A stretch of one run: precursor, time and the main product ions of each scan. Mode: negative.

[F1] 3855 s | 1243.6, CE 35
872.6;27 924.5;34 967.4;35 968.5;100 969.4;39 996.6;38 1010.4;55 1014.5;40 1015.4;20 1056.5;36 1094.5;43 1095.5;19 1202.5;100 1203.5;25

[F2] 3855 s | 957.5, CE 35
458.4;18 525.5;39 526.5;100 527.5;23 598.4;41 615.5;21 616.5;32 734.5;23 795.8;14 796.6;31 896.4;36 897.6;17 940.5;57 941.5;32

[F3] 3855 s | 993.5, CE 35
501.4;4 667.5;4 727.6;3 784.5;3 873.5;5 914.0;6 925.4;2 957.5;100

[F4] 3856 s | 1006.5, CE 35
509.2;44 522.8;50 566.7;49 620.4;20 634.4;28 724.5;100 756.3;25 785.0;58 859.5;33 865.5;70 909.2;32 963.4;57 986.2;21 987.1;40

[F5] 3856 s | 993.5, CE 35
520.6;3 668.2;3 935.6;9 956.5;6 957.6;63 958.6;100 976.5;2

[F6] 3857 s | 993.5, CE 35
605.2;18 653.3;11 671.4;9 719.6;6 725.5;5 813.8;9 815.5;41 833.5;100 923.6;6 935.4;15 949.5;7 957.5;18 958.3;12 959.7;34

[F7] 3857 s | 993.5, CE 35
488.0;9 649.5;19 799.6;4 873.4;3 914.5;6 948.6;5 957.5;47 958.5;100

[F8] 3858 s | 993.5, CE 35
653.3;10 671.3;10 713.2;11 725.5;8 783.3;4 815.6;6 833.5;100 851.6;4 874.7;6 917.4;9 949.7;5 957.6;9 959.8;4 980.7;3

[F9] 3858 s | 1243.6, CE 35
864.4;19 872.5;34 950.2;19 967.6;39 968.5;86 969.5;31 978.6;25 996.5;54 1010.3;72 1014.5;40 1056.6;43 1094.4;52 1202.5;100 1203.6;22

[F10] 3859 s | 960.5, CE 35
525.5;67 526.5;81 527.5;81 528.6;19 598.4;35 599.4;43 616.5;35 617.5;50 735.5;27 797.6;58 798.7;23 897.4;57 941.4;100 942.5;36

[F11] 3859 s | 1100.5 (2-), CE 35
670.8;59 881.1;68 943.2;31 954.7;37 957.7;61 958.6;68 971.5;37 1016.0;47 1057.3;49 1069.8;27 1083.6;100 1243.7;87 1244.5;66 1245.8;68

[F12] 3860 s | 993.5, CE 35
497.6;9 651.5;7 653.4;33 671.6;5 725.6;11 753.6;11 765.8;8 773.3;5 785.5;6 815.5;13 833.5;100 863.2;5 875.2;6 977.5;23

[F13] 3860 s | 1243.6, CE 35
924.5;28 950.4;18 967.5;27 968.5;100 969.6;23 978.5;24 996.5;54 997.6;18 1010.4;55 1014.6;36 1056.3;36 1094.4;49 1202.5;72 1203.6;37

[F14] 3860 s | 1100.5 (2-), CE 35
924.6;23 930.3;18 939.7;100 957.4;67 958.6;30 959.5;57 967.3;37 1010.3;29 1011.6;43 1055.5;29 1073.7;21 1083.7;51 1084.8;18 1244.5;23

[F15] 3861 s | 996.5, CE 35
315.1;19 430.5;13 653.4;79 654.5;30 719.6;20 816.4;31 833.8;29 834.5;100 927.1;20 934.5;18 949.6;15 951.2;42 951.9;18 958.4;19

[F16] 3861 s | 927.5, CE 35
437.3;15 455.4;6 457.4;28 525.5;100 571.3;14 597.5;24 615.6;43 633.6;5 703.4;8 747.6;9 765.5;51 865.4;11 867.6;12 909.6;73

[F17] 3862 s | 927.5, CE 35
437.6;20 455.5;4 457.6;29 499.4;7 525.5;94 571.5;11 597.4;42 615.5;50 703.4;17 747.5;10 765.5;67 865.3;11 908.9;20 909.6;100

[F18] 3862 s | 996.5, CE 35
490.4;26 542.5;15 563.5;4 615.2;10 654.3;39 672.1;14 756.7;6 815.3;5 816.2;7 833.5;65 834.5;100 949.7;8

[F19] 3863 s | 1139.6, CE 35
795.5;19 959.7;34 979.9;18 1005.8;39 1007.2;37 1020.6;82 1080.4;24 1117.1;88 1117.9;100 1120.6;25

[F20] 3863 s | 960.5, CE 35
438.5;18 525.6;54 526.5;74 527.5;87 598.4;32 599.5;41 616.4;19 617.4;35 735.5;18 796.7;20 797.5;43 897.6;42 941.5;100 942.6;26

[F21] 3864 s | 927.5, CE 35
437.5;14 457.4;28 525.5;100 526.5;29 571.5;14 597.3;34 598.4;13 615.5;31 616.3;19 765.5;48 766.6;17 865.4;16 909.5;90 910.6;42

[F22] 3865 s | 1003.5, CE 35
493.4;32 691.6;39 923.6;32 927.8;100 973.6;33 983.6;38

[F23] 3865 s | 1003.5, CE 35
620.5;17 762.5;8 769.3;6 844.7;3 846.3;18 853.0;8 865.6;3 893.8;4 924.5;100 958.6;4 959.4;20 979.9;3 984.1;5

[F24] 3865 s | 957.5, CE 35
437.5;23 457.5;21 499.2;9 525.5;100 553.7;4 597.4;46 615.5;44 633.6;8 733.5;16 751.5;7 777.6;12 795.5;41 895.5;38 939.6;73

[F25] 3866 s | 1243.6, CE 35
863.4;22 871.5;19 923.7;37 925.6;12 965.3;12 967.4;100 977.5;17 995.5;55 1009.3;44 1013.5;49 1031.7;20 1055.6;17 1093.6;34 1201.5;85

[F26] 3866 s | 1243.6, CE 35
863.5;19 872.4;16 923.5;24 967.4;100 968.6;56 977.4;20 995.5;44 1009.3;56 1010.5;25 1013.6;31 1055.5;28 1093.6;39 1201.5;78 1202.6;43

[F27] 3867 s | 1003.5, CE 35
584.4;24 757.7;73 824.4;45 905.6;100 923.7;19 927.7;84

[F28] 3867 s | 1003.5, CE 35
814.3;30 842.6;42 854.6;34 904.1;38 906.6;23 924.4;100 941.6;40 942.6;25 945.3;60 960.6;65 961.6;36 973.7;88 983.8;54 989.7;76

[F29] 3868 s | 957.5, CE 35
437.4;7 457.5;15 481.0;9 525.5;100 553.6;4 597.4;42 615.5;25 633.6;5 733.5;17 777.5;14 795.6;34 895.5;22 935.9;4 939.6;64

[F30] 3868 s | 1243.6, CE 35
851.4;12 863.4;14 871.6;20 923.5;36 949.3;12 967.5;100 977.5;15 995.6;21 1009.4;34 1013.5;38 1031.6;15 1055.5;23 1093.4;31 1201.6;78

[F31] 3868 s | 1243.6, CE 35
923.4;28 924.4;16 967.4;100 968.6;31 995.5;46 996.6;18 1009.3;44 1013.5;41 1014.5;17 1055.4;26 1093.5;34 1094.4;15 1201.5;58 1202.6;34

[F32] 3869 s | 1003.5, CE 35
606.6;22 777.4;10 841.7;6 852.3;26 905.8;17 923.6;100 985.7;36

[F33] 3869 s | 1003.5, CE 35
465.7;17 499.6;15 533.3;7 560.8;31 761.4;21 842.0;19 863.3;19 923.7;9 924.5;100 941.8;27 944.7;7 950.4;13 969.7;5 987.3;26

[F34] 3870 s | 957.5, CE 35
409.5;6 437.5;14 439.4;5 457.5;15 499.4;6 525.6;100 597.5;53 615.5;42 633.7;6 733.5;20 751.5;11 795.5;57 895.4;23 939.4;82

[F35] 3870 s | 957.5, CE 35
437.5;9 457.6;16 525.5;100 526.5;25 597.3;44 598.4;15 615.6;40 616.4;16 733.5;14 795.6;28 796.6;11 895.5;20 939.5;45 940.5;29

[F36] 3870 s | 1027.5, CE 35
329.3;8 394.1;20 553.4;25 655.0;9 898.6;18 911.6;12 930.7;34 980.6;43 981.5;100 984.1;5 1009.7;35

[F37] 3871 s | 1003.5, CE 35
365.5;16 467.4;51 594.4;24 703.4;21 763.3;10 781.8;17 791.6;21 884.5;10 907.3;12 912.9;16 925.7;100 959.6;9 969.6;20 985.9;100

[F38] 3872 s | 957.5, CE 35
437.5;15 457.4;23 525.5;100 526.5;39 597.4;59 598.3;18 615.4;37 733.4;16 795.5;36 796.6;21 895.5;33 896.6;16 939.6;59 940.6;18

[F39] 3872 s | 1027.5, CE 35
438.7;4 517.6;12 539.0;14 773.5;7 777.0;17 880.9;6 893.7;5 909.7;17 913.1;14 979.5;14 981.7;100 983.8;31 1008.5;16 1009.5;29

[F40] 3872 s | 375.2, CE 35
183.1;8 191.1;18 245.2;3 263.2;10 277.2;2 293.3;100 295.2;86 356.4;2 357.3;24

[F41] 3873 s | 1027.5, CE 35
528.1;88 652.5;100 802.3;35 831.5;33 908.7;38 948.3;77 957.2;30 969.5;38 970.3;37 973.7;48 984.6;15 988.0;42 988.7;47 992.4;64

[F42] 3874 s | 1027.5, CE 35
526.5;25 555.4;57 704.5;12 789.2;13 844.4;13 887.7;16 938.7;10 957.2;30 959.4;23 964.2;26 981.0;100 981.7;52 983.7;19 1009.1;12

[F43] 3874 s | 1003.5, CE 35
437.6;28 747.5;19 776.2;18 777.5;21 807.5;23 820.3;12 843.6;16 911.2;19 925.6;100 927.6;40 937.6;20 943.5;15 946.0;21 986.3;36

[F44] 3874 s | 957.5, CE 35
525.5;100 526.5;66 597.4;46 598.4;27 615.5;21 616.6;21 733.5;24 777.5;27 795.4;44 796.6;22 895.5;37 896.6;39 939.5;39 940.5;30

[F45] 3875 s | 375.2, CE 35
183.2;5 191.1;15 245.2;3 263.1;11 277.2;3 293.3;100 295.2;74 357.2;22

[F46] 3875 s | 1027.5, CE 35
595.8;13 612.5;20 703.5;100 802.7;13 912.5;13 927.7;5 948.7;14 966.3;9 982.4;10 984.7;48 992.6;33 1010.6;46

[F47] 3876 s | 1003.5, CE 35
551.5;78 765.3;52 817.4;53 843.3;35 925.5;25 942.5;11 967.4;22 969.8;14 986.0;100 987.5;40

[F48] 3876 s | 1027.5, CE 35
523.5;34 638.7;67 749.0;67 787.8;52 832.4;22 880.7;26 898.7;37 912.8;56 930.3;41 944.2;49 974.4;16 982.5;100 984.6;64 998.1;43

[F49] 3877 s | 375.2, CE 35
183.2;6 191.0;15 245.2;3 263.1;9 277.3;2 293.2;100 295.2;62 357.4;17

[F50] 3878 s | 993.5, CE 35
663.3;7 757.5;5 864.3;10 878.6;4 895.3;12 924.6;5 933.6;4 946.5;5 947.4;22 948.5;6 949.9;4 957.6;100 959.8;10 975.7;4

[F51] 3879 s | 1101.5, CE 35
609.6;5 721.4;7 852.3;12 862.7;5 971.4;24 989.7;4 1009.2;6 1010.6;100 1011.5;61 1057.2;38 1065.2;9 1070.0;8 1083.7;57 1101.9;24

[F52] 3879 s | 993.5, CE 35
539.9;3 610.1;5 680.2;2 778.2;3 871.2;2 925.3;9 933.5;3 934.4;4 944.1;3 944.9;6 946.5;2 947.4;12 957.6;100 974.8;3

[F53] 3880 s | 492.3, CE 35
195.1;3 277.2;9 295.3;100 454.3;11 456.2;30 457.2;3

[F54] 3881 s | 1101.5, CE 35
627.5;8 631.7;19 777.6;9 830.2;7 942.8;11 957.6;17 973.4;15 985.4;12 997.7;13 1010.2;43 1011.5;100 1033.5;7 1040.9;7 1065.1;15

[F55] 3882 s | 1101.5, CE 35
883.3;29 921.6;11 940.7;10 968.9;33 1006.7;52 1011.9;70 1012.7;60 1021.8;30 1031.5;10 1040.8;12 1042.0;23 1043.7;14 1065.9;25 1084.0;100

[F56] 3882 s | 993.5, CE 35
478.5;7 538.4;4 769.4;3 775.4;6 791.3;5 805.6;7 849.5;3 861.3;7 939.3;4 946.3;14 947.5;11 956.2;4 957.5;100 975.4;4

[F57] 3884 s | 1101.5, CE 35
737.4;3 761.0;7 992.4;14 998.0;16 1009.5;14 1010.6;49 1011.7;100 1021.4;4 1027.6;10 1043.9;5 1048.4;14 1057.1;9 1079.3;9 1083.5;5

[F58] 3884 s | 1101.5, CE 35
795.9;10 921.8;27 958.6;19 994.8;10 1011.9;92 1012.7;40 1014.6;21 1017.3;22 1025.8;17 1043.3;100 1062.1;24 1078.1;18 1084.9;13 1087.0;31

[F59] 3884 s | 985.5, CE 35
412.5;26 490.1;43 646.5;23 673.6;24 721.6;27 824.8;25 838.6;23 881.6;60 925.4;43 927.5;100 943.3;25 946.3;29 966.8;53 967.8;38

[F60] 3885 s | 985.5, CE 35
473.2;7 675.5;32 721.3;20 789.6;11 824.6;52 836.2;10 861.0;16 882.1;7 907.5;42 924.5;100 940.7;34 951.2;18 956.7;11 969.4;72

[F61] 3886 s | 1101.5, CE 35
423.3;5 466.2;7 488.4;15 676.1;4 810.4;15 848.3;5 895.4;13 922.4;4 945.0;8 1011.5;100 1012.7;5 1022.5;10 1065.0;14 1076.5;8

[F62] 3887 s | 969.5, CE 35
411.3;33 457.7;84 525.5;50 685.4;95 689.8;66 694.6;36 705.8;54 880.1;34 881.9;71 893.6;35 907.5;82 911.8;85 926.5;100 937.6;41

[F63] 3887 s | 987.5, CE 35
500.4;28 555.5;13 745.4;51 841.6;11 857.7;34 865.4;19 883.5;13 907.5;33 924.4;100 928.5;12 933.1;40 949.5;16 968.4;24 969.5;84

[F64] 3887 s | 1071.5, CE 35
777.5;14 902.7;7 910.2;31 913.6;7 967.5;100 980.7;6 985.6;16 1011.2;68 1011.8;18 1025.4;14 1029.5;16 1032.6;20 1052.9;7 1053.5;21

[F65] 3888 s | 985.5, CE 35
413.5;12 659.6;35 673.3;73 704.4;25 880.3;16 889.1;21 899.8;15 904.8;32 925.5;25 927.5;22 939.6;20 943.1;100 949.4;11 957.6;51

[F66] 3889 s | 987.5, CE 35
415.2;16 477.2;23 515.7;15 678.6;22 699.6;13 891.3;13 907.4;26 912.7;26 916.4;19 924.6;100 940.5;16 943.5;23 965.7;11 969.5;21

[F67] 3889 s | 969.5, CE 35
357.1;36 485.5;12 512.5;33 718.0;44 748.4;13 787.6;14 807.8;35 882.7;14 889.4;100 907.5;15 908.2;24 909.4;31 911.5;58 951.4;35

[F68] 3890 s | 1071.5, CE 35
694.6;8 829.4;8 913.7;11 927.4;24 959.6;10 967.5;100 975.8;6 981.6;6 983.6;10 1011.5;40 1027.4;18 1045.3;20 1048.5;11 1053.3;32

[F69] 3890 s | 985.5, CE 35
344.0;70 673.6;22 691.8;24 743.5;23 761.6;36 787.7;23 802.8;43 823.7;26 872.9;100 927.5;68 939.5;33 941.8;28 943.9;24 949.2;32

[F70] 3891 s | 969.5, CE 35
329.3;55 600.4;19 602.3;24 723.3;44 734.6;22 880.1;50 890.7;35 907.3;21 909.6;46 911.1;100 912.6;87 927.6;60 934.6;20 952.7;36

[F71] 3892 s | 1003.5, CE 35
692.0;13 739.9;8 741.8;4 819.8;5 864.6;5 895.4;3 911.1;3 923.7;100 928.0;8 959.8;5 965.4;14 969.4;3 985.4;6

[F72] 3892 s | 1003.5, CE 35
540.2;4 676.3;26 722.6;9 742.8;30 756.4;6 860.1;4 906.6;13 924.5;100 941.8;68 945.1;17 965.2;18 966.4;28 968.4;16 986.5;86

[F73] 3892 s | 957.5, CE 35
437.5;17 457.5;26 497.3;85 498.2;49 499.2;13 524.9;20 525.5;100 597.5;57 615.5;42 777.5;15 795.5;53 895.5;22 938.5;23 939.6;55

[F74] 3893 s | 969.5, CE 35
424.2;4 477.4;5 672.4;6 789.6;5 795.3;10 825.5;4 837.6;3 881.5;10 909.4;12 911.5;100 924.7;3 933.5;31 947.0;4 951.5;7

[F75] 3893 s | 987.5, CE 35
357.5;29 746.6;40 831.3;23 847.2;41 849.7;67 912.7;82 914.6;56 925.3;66 928.5;26 929.4;100 933.3;71 947.7;57 952.7;16 971.1;40

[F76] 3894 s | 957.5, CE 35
437.3;12 457.5;16 497.2;91 498.2;54 499.3;12 525.5;100 597.5;49 615.5;37 733.5;10 777.5;14 795.5;38 895.6;18 938.7;33 939.5;46

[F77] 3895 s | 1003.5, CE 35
761.5;5 841.8;27 913.7;13 923.7;89 925.1;4 941.6;16 943.6;3 965.6;100 967.5;6 985.1;46

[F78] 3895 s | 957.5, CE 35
497.1;16 499.3;27 525.5;100 526.6;33 597.4;42 615.4;31 616.5;18 777.6;18 795.5;29 796.6;21 895.5;16 899.5;17 939.5;54 940.4;29

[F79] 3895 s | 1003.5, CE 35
522.3;8 842.5;12 858.4;19 875.7;12 906.6;10 923.8;23 924.8;35 930.1;21 941.6;100 945.3;12 966.5;92 968.6;80 973.6;41

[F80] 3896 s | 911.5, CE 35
437.5;15 455.3;4 457.4;37 525.5;29 527.5;7 553.4;5 571.3;17 597.4;11 615.5;41 703.3;9 747.6;9 765.5;16 849.5;12 893.5;100

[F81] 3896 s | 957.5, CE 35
339.2;12 437.5;19 457.3;23 497.2;94 498.2;56 499.2;16 525.5;100 597.4;51 615.4;32 733.5;14 777.6;12 795.6;54 938.4;19 939.5;52

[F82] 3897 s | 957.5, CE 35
497.3;30 498.3;20 499.3;26 525.4;100 526.6;67 597.5;52 598.5;23 615.4;49 616.6;27 777.6;26 795.5;33 796.6;34 939.4;62 940.5;44

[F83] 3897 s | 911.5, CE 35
437.4;16 457.4;44 479.5;4 525.5;31 527.5;4 553.5;6 571.4;27 597.4;14 615.4;26 703.1;9 747.5;4 765.5;20 849.5;8 893.6;100

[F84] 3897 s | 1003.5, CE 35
761.8;3 781.4;10 923.5;36 961.6;6 965.7;100 967.5;33 985.5;14

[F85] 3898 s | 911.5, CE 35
457.5;38 458.5;15 525.5;29 526.6;18 571.4;23 572.4;12 597.4;12 615.5;36 616.5;22 703.4;11 765.6;26 849.5;18 893.5;100 894.6;87

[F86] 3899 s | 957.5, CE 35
437.4;17 457.5;22 497.5;18 498.3;30 499.3;35 525.5;100 526.5;46 597.4;49 615.5;35 616.5;21 795.4;38 796.6;41 939.6;47 940.6;29

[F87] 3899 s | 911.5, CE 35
425.4;4 435.4;3 437.5;16 453.1;5 457.5;38 525.5;36 553.5;12 571.3;18 615.5;41 703.3;11 747.7;5 765.7;26 849.4;15 893.5;100

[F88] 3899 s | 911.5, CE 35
437.5;16 457.4;47 458.5;17 525.5;34 526.5;14 571.4;25 572.5;15 597.4;13 615.4;32 616.5;25 765.5;22 849.5;14 893.5;100 894.5;83

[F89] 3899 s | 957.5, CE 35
458.6;38 525.7;55 526.5;86 527.4;59 598.3;30 616.5;27 778.4;40 779.7;34 796.6;34 897.5;32 900.6;54 923.6;100 940.5;63 941.6;70

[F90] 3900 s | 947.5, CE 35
551.7;100 631.5;61 781.0;59

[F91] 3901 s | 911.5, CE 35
437.5;16 457.3;45 458.4;18 525.5;26 526.5;23 571.4;19 597.3;13 615.4;40 616.5;23 765.6;20 766.6;16 849.4;14 893.5;100 894.5;85

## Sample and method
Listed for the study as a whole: food metagenome, blank sample
MS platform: LTQ-FT (Thermo Fisher Scientific)
Sample: food: Pork hum; organism: food metagenome
Data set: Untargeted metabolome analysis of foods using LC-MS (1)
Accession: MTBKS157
